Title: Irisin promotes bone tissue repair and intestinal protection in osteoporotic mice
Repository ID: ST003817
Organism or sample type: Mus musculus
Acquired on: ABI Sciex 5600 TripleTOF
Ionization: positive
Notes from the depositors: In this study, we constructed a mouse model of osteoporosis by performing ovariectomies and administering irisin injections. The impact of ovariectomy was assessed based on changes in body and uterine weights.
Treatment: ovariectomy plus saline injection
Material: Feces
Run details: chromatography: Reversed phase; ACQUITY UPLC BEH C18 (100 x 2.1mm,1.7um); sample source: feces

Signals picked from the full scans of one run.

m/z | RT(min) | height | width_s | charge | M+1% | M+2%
171.1494 | 1.17 | 4.2e6 | 5 | - | - | -
264.1082 | 1.17 | 3.9e6 | 5 | - | - | -
146.0926 | 1.17 | 3.9e6 | 3 | - | - | -
244.0933 | 1.17 | 3.9e6 | 6 | - | - | -
239.1506 | 1.17 | 3.5e6 | 3 | - | - | -
146.1541 | 1.17 | 3.5e6 | 4 | - | - | -
244.1297 | 1.17 | 3.4e6 | 3 | - | - | -
172.1195 | 1.17 | 3.4e6 | 3 | - | - | -
381.1875 | 1.17 | 3.2e6 | 3 | - | - | -
255.1343 | 1.17 | 3.1e6 | 3 | - | - | -
307.1867 | 1.17 | 3.0e6 | 3 | - | - | -
231.1344 | 1.17 | 3.0e6 | 3 | - | - | -
125.0366 | 1.17 | 2.9e6 | 3 | - | - | -
202.6234 | 1.17 | 2.8e6 | 3 | - | - | -
203.1028 | 1.17 | 2.7e6 | 4 | - | - | -
233.1136 | 1.17 | 2.7e6 | 5 | - | - | -
257.1135 | 1.17 | 2.7e6 | 3 | - | - | -
283.1403 | 1.17 | 2.5e6 | 3 | - | - | -
442.1922 | 1.17 | 2.5e6 | 3 | - | - | -
99.0920 | 1.17 | 2.5e6 | 3 | - | - | -
285.1450 | 1.17 | 2.4e6 | 3 | - | - | -
143.1180 | 1.17 | 2.4e6 | 3 | - | - | -
301.1761 | 1.17 | 2.4e6 | 3 | - | - | -
277.1762 | 1.17 | 2.4e6 | 3 | - | - | -
216.6267 | 1.17 | 2.3e6 | 4 | - | - | -
212.0921 | 1.17 | 2.3e6 | 3 | - | - | -
241.1187 | 1.17 | 2.3e6 | 4 | - | - | -
277.1400 | 1.17 | 2.2e6 | 3 | - | - | -
167.0700 | 1.17 | 2.2e6 | 3 | - | - | -
172.0971 | 1.17 | 2.2e6 | 4 | - | - | -
190.1189 | 1.17 | 2.2e6 | 3 | - | - | -
181.1261 | 1.17 | 2.2e6 | 3 | - | - | -
216.1235 | 1.17 | 2.2e6 | 3 | - | - | -
175.1192 | 1.17 | 2.2e6 | 4 | - | - | -
199.1080 | 1.17 | 2.1e6 | 6 | - | - | -
153.0660 | 1.17 | 2.0e6 | 3 | - | - | -
288.1195 | 1.17 | 2.0e6 | 4 | - | - | -
288.2035 | 1.17 | 1.9e6 | 4 | - | - | -
151.0580 | 1.17 | 1.9e6 | 3 | - | - | -
144.6052 | 1.17 | 1.9e6 | 3 | - | - | -
211.1082 | 1.17 | 1.9e6 | 7 | - | - | -
224.1398 | 1.17 | 1.8e6 | 3 | - | - | -
226.1190 | 1.17 | 1.8e6 | 3 | - | - | -
174.1181 | 1.17 | 1.7e6 | 3 | - | - | -
231.1707 | 1.17 | 1.7e6 | 5 | - | - | -
242.1139 | 1.17 | 1.7e6 | 3 | - | - | -
217.1550 | 1.17 | 1.7e6 | 4 | - | - | -
272.1245 | 1.17 | 1.6e6 | 3 | - | - | -
321.1659 | 1.17 | 1.6e6 | 4 | - | - | -
305.1348 | 1.17 | 1.6e6 | 5 | - | - | -
274.1403 | 1.17 | 1.5e6 | 8 | - | - | -
201.1237 | 1.17 | 1.5e6 | 12 | - | - | -
316.1506 | 1.17 | 1.5e6 | 3 | - | - | -
296.0992 | 1.17 | 1.4e6 | 3 | - | - | -
234.1340 | 1.17 | 1.4e6 | 5 | - | - | -
317.2185 | 1.17 | 1.4e6 | 3 | - | - | -
260.1141 | 1.17 | 1.4e6 | 5 | - | - | -
220.1185 | 1.17 | 1.3e6 | 4 | - | - | -
177.0873 | 1.17 | 1.3e6 | 3 | - | - | -
335.1454 | 1.17 | 1.2e6 | 3 | - | - | -
307.1505 | 1.17 | 1.1e6 | 4 | - | - | -
315.1193 | 1.17 | 1.1e6 | 3 | - | - | -
284.0991 | 1.17 | 1.0e6 | 5 | - | - | -
271.1293 | 1.17 | 1.0e6 | 4 | - | - | -
142.0864 | 1.17 | 1.0e6 | 13 | - | - | -
80.0501 | 1.17 | 9.4e5 | 20 | - | - | -
141.1022 | 1.17 | 9.4e5 | 6 | - | - | -
198.0766 | 1.17 | 9.1e5 | 15 | - | - | -
125.0711 | 1.17 | 8.8e5 | 17 | - | - | -
168.1134 | 1.18 | 7.1e6 | 3 | - | - | -
197.1288 | 1.18 | 6.0e6 | 5 | - | - | -
246.1451 | 1.18 | 5.5e6 | 3 | - | - | -
229.1551 | 1.18 | 5.5e6 | 4 | - | - | -
227.1031 | 1.18 | 5.2e6 | 5 | - | - | -
203.1394 | 1.18 | 5.0e6 | 4 | - | - | -
112.0397 | 1.18 | 4.9e6 | 3 | - | - | -
110.0604 | 1.18 | 4.7e6 | 4 | - | - | -
212.1397 | 1.18 | 4.5e6 | 3 | - | - | -
157.1337 | 1.18 | 4.0e6 | 3 | - | - | -
158.1541 | 1.18 | 4.0e6 | 3 | - | - | -
222.0761 | 1.18 | 3.8e6 | 3 | - | - | -
159.1130 | 1.18 | 3.6e6 | 3 | - | - | -
351.1767 | 1.18 | 3.6e6 | 4 | - | - | -
274.0928 | 1.18 | 3.6e6 | 5 | - | - | -
176.1283 | 1.18 | 3.4e6 | 3 | - | - | -
352.1245 | 1.18 | 3.3e6 | 3 | - | - | -
269.1612 | 1.18 | 3.2e6 | 6 | - | - | -
186.1128 | 1.18 | 3.2e6 | 7 | - | - | -
128.1071 | 1.18 | 3.1e6 | 3 | - | - | -
409.1820 | 1.18 | 3.1e6 | 3 | - | - | -
398.1666 | 1.18 | 3.0e6 | 3 | - | - | -
158.0926 | 1.18 | 2.9e6 | 3 | - | - | -
625.2524 | 1.18 | 2.8e6 | 3 | - | - | -
208.0642 | 1.18 | 2.7e6 | 3 | - | - | -
303.1190 | 1.18 | 2.6e6 | 3 | - | - | -
337.1608 | 1.18 | 2.6e6 | 3 | - | - | -
304.1507 | 1.18 | 2.4e6 | 5 | - | - | -
171.1130 | 1.18 | 2.3e6 | 4 | - | - | -
167.1182 | 1.18 | 2.3e6 | 4 | - | - | -
246.0979 | 1.18 | 2.2e6 | 8 | - | - | -
400.1469 | 1.18 | 2.1e6 | 3 | - | - | -
258.1092 | 1.18 | 2.0e6 | 7 | - | - | -
286.1402 | 1.18 | 2.0e6 | 5 | - | - | -
349.1610 | 1.18 | 2.0e6 | 4 | - | - | -
224.0920 | 1.18 | 1.9e6 | 3 | - | - | -
248.1497 | 1.18 | 1.8e6 | 3 | - | - | -
285.1564 | 1.18 | 1.8e6 | 3 | - | - | -
195.1235 | 1.18 | 1.8e6 | 5 | - | - | -
185.1288 | 1.18 | 1.7e6 | 9 | - | - | -
126.0663 | 1.18 | 1.6e6 | 3 | - | - | -
213.0874 | 1.18 | 1.6e6 | 3 | - | - | -
258.1453 | 1.18 | 1.6e6 | 3 | - | - | -
228.0875 | 1.18 | 1.5e6 | 3 | - | - | -
173.1161 | 1.18 | 1.5e6 | 4 | - | - | -
301.1510 | 1.18 | 1.3e6 | 3 | - | - | -
287.1242 | 1.18 | 1.3e6 | 4 | - | - | -
302.1351 | 1.18 | 1.3e6 | 4 | - | - | -
408.1985 | 1.18 | 1.2e6 | 5 | - | - | -
273.1450 | 1.18 | 1.2e6 | 3 | - | - | -
142.0501 | 1.18 | 1.1e6 | 5 | - | - | -
319.1507 | 1.18 | 1.1e6 | 5 | - | - | -
225.0874 | 1.18 | 1.0e6 | 3 | - | - | -
210.0764 | 1.18 | 1.0e6 | 5 | - | - | -
216.0983 | 1.18 | 9.9e5 | 5 | - | - | -
273.1085 | 1.18 | 9.8e5 | 24 | - | - | -
225.1238 | 1.19 | 5.0e6 | 5 | - | - | -
125.1075 | 1.19 | 4.5e6 | 3 | - | - | -
180.1365 | 1.19 | 4.3e6 | 5 | - | - | -
289.1400 | 1.19 | 3.6e6 | 6 | - | - | -
334.1139 | 1.19 | 2.9e6 | 3 | - | - | -
269.1500 | 1.19 | 2.8e6 | 3 | - | - | -
180.1239 | 1.19 | 2.5e6 | 3 | - | - | -
154.0381 | 1.19 | 2.3e6 | 3 | - | - | -
167.0817 | 1.19 | 2.0e6 | 5 | - | - | -
110.0353 | 1.19 | 1.7e6 | 4 | - | - | -
147.5944 | 1.19 | 1.7e6 | 3 | - | - | -
264.0906 | 1.19 | 1.7e6 | 5 | - | - | -
195.1132 | 1.19 | 1.7e6 | 3 | - | - | -
201.0873 | 1.19 | 1.6e6 | 5 | - | - | -
291.1554 | 1.19 | 1.3e6 | 6 | - | - | -
318.1199 | 1.19 | 9.7e5 | 6 | - | - | -
282.1012 | 1.21 | 6.1e6 | 5 | - | - | -
150.0775 | 1.21 | 5.4e6 | 4 | - | - | -
215.1395 | 1.21 | 5.1e6 | 5 | - | - | -
182.1291 | 1.21 | 4.8e6 | 3 | - | - | -
86.0607 | 1.21 | 4.2e6 | 5 | - | - | -
213.1238 | 1.21 | 4.2e6 | 7 | - | - | -
333.1486 | 1.21 | 2.6e6 | 4 | - | - | -
215.1031 | 1.21 | 2.6e6 | 8 | - | - | -
147.0766 | 1.21 | 2.1e6 | 5 | - | - | -
244.0823 | 1.21 | 2.0e6 | 5 | - | - | -
182.0683 | 1.21 | 1.6e6 | 4 | - | - | -
283.1294 | 1.21 | 1.6e6 | 4 | - | - | -
362.0865 | 1.21 | 1.5e6 | 3 | - | - | -
89.0425 | 1.21 | 1.3e6 | 3 | - | - | -
174.1491 | 1.21 | 1.3e6 | 3 | - | - | -
271.1404 | 1.21 | 1.3e6 | 3 | - | - | -
267.1454 | 1.21 | 1.2e6 | 3 | - | - | -
379.1717 | 1.21 | 1.0e6 | 7 | - | - | -
242.1029 | 1.21 | 1.0e6 | 4 | - | - | -
326.1242 | 1.22 | 2.9e6 | 7 | - | - | -
211.1444 | 1.22 | 1.4e6 | 5 | - | - | -
402.1877 | 1.22 | 1.4e6 | 4 | - | - | -
191.0456 | 1.22 | 1.4e6 | 3 | - | - | -
258.0961 | 1.22 | 1.3e6 | 7 | - | - | -
172.9774 | 1.22 | 8.0e5 | 7 | - | - | -
245.1613 | 1.23 | 5.3e6 | 7 | 1 | 10 | -
154.0500 | 1.23 | 4.1e6 | 4 | - | - | -
260.1974 | 1.23 | 2.0e6 | 7 | - | - | -
188.1159 | 1.23 | 1.5e6 | 9 | - | - | -
218.0851 | 1.23 | 1.1e6 | 5 | - | - | -
417.1874 | 1.23 | 1.1e6 | 3 | - | - | -
416.1419 | 1.23 | 7.9e5 | 3 | - | - | -
154.0865 | 1.24 | 5.2e6 | 4 | - | - | -
260.1610 | 1.24 | 3.6e6 | 9 | 1 | 18 | -
266.1603 | 1.24 | 1.6e6 | 5 | - | - | -
212.0532 | 1.24 | 1.5e6 | 4 | - | - | -
202.0713 | 1.24 | 1.2e6 | 7 | - | - | -
197.0924 | 1.24 | 1.2e6 | 8 | - | - | -
168.1022 | 1.24 | 8.1e5 | 4 | - | - | -
235.0006 | 1.24 | 8.0e5 | 5 | - | - | -
147.0442 | 1.25 | 7.2e6 | 5 | 1 | 8 | -
95.0497 | 1.25 | 3.4e6 | 6 | - | - | -
172.0607 | 1.25 | 2.5e6 | 6 | - | - | -
268.0935 | 1.25 | 1.9e6 | 5 | - | - | -
371.1456 | 1.25 | 1.4e6 | 3 | - | - | -
139.0754 | 1.25 | 1.1e6 | 10 | - | - | -
169.0974 | 1.25 | 1.1e6 | 11 | - | - | -
385.1613 | 1.25 | 1.1e6 | 5 | - | - | -
184.6187 | 1.25 | 8.2e5 | 7 | - | - | -
316.1151 | 1.25 | 8.1e5 | 3 | - | - | -
303.1667 | 1.25 | 7.6e5 | 13 | - | - | -
367.1510 | 1.25 | 7.4e5 | 3 | - | - | -
392.2037 | 1.25 | 7.1e5 | 3 | - | - | -
151.0355 | 1.25 | 7.1e5 | 10 | - | - | -
91.0548 | 1.26 | 5.1e6 | 6 | - | - | -
274.1038 | 1.26 | 3.6e6 | 6 | - | - | -
241.1551 | 1.26 | 3.1e6 | 9 | - | - | -
329.1348 | 1.26 | 8.2e5 | 30 | - | - | -
248.1327 | 1.26 | 7.9e5 | 7 | - | - | -
